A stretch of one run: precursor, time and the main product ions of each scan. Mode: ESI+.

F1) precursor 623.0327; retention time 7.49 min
Very strong (above 60% of base peak)	623.0328; 540.0027
Strong (25-60%)	477.9855; 558.0132
Medium (5-25%)	393.9644; 475.9905; 455.9818; 413.9704; 541.0062; 415.9698; 351.9534; 331.9440; 289.9368; 621.4198; 395.9596
Weak (below 5%)	269.9260; 457.9803; 411.9771; 167.9830; 373.9606; 125.9671

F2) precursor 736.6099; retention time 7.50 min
Very strong (above 60% of base peak)	736.6106
Strong (25-60%)	163.9888; 474.3755
Medium (5-25%)	733.5484; 575.5080; 475.3726; 597.4886; 576.5083; 498.3741; 120.9436; 599.4987; 696.4728; 456.3533; 236.1362; 695.4539
Weak (below 5%)	476.3826; 598.4837; 95.0599; 734.5636; 473.1928; 145.9780; 480.3735; 298.7543

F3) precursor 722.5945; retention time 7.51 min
Very strong (above 60% of base peak)	722.5945
Strong (25-60%)	460.3569; 685.4393
Medium (5-25%)	621.4766; 236.1355; 461.3612; 622.4891; 442.3506; 663.4542; 719.5482; 120.9434; 498.3784; 607.3954; 480.3662; 623.4835; 109.0840; 578.5173; 495.2644; 499.3744; 551.3253; 97.0409; 720.4262; 599.4886
Weak (below 5%)	351.1690

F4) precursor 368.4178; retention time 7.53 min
Very strong (above 60% of base peak)	368.4176
Medium (5-25%)	324.3148
Weak (below 5%)	325.3075; 268.2502; 366.3610; 221.1021

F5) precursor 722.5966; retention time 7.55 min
Very strong (above 60% of base peak)	722.5956
Strong (25-60%)	460.3608
Medium (5-25%)	685.4398; 461.3695; 498.3785; 578.5154; 621.4927; 499.3740; 622.4883; 236.1345; 551.3281; 600.5090; 607.3962; 599.4973; 663.4677; 719.5198
Weak (below 5%)	720.4634; 720.5405; 137.0390; 391.3990; 481.4049

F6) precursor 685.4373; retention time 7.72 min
Very strong (above 60% of base peak)	685.4362
Medium (5-25%)	683.4224; 80.9190; 683.3708; 427.2237; 683.5101

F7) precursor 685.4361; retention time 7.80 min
Very strong (above 60% of base peak)	685.4371
Medium (5-25%)	683.4412; 682.6157; 165.0698; 345.1439; 193.0704

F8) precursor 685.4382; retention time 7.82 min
Very strong (above 60% of base peak)	685.4357
Medium (5-25%)	683.4349

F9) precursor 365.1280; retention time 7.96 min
Very strong (above 60% of base peak)	365.1242
Strong (25-60%)	80.9225; 307.1349; 347.1726

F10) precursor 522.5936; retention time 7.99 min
Very strong (above 60% of base peak)	522.5953
Weak (below 5%)	519.3167; 519.2591

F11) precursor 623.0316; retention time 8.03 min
Very strong (above 60% of base peak)	623.0334; 540.0037
Strong (25-60%)	558.0164; 477.9878
Medium (5-25%)	475.9900; 393.9644; 541.0048; 455.9845; 331.9383; 413.9732; 415.9630; 621.4252; 559.0214; 478.9828; 620.4175
Weak (below 5%)	289.9324; 287.9365; 416.9522; 457.9784; 621.3652

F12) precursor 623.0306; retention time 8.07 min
Very strong (above 60% of base peak)	623.0334; 540.0038
Strong (25-60%)	477.9831; 558.0161; 475.9894; 393.9631
Medium (5-25%)	541.0078; 415.9699; 455.9870; 457.9772; 351.9530; 620.4079; 560.0150; 331.9466; 621.4106; 413.9734; 245.9233; 621.3333; 287.9369; 478.9837
Weak (below 5%)	333.9393; 99.9705; 289.9339; 519.9964; 311.9413

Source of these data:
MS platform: impact HD
Study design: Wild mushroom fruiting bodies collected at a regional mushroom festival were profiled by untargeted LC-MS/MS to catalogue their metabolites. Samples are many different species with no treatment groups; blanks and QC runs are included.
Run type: blank
Dataset: Mount Pisgah Mushrooms 2019 Samples
MassIVE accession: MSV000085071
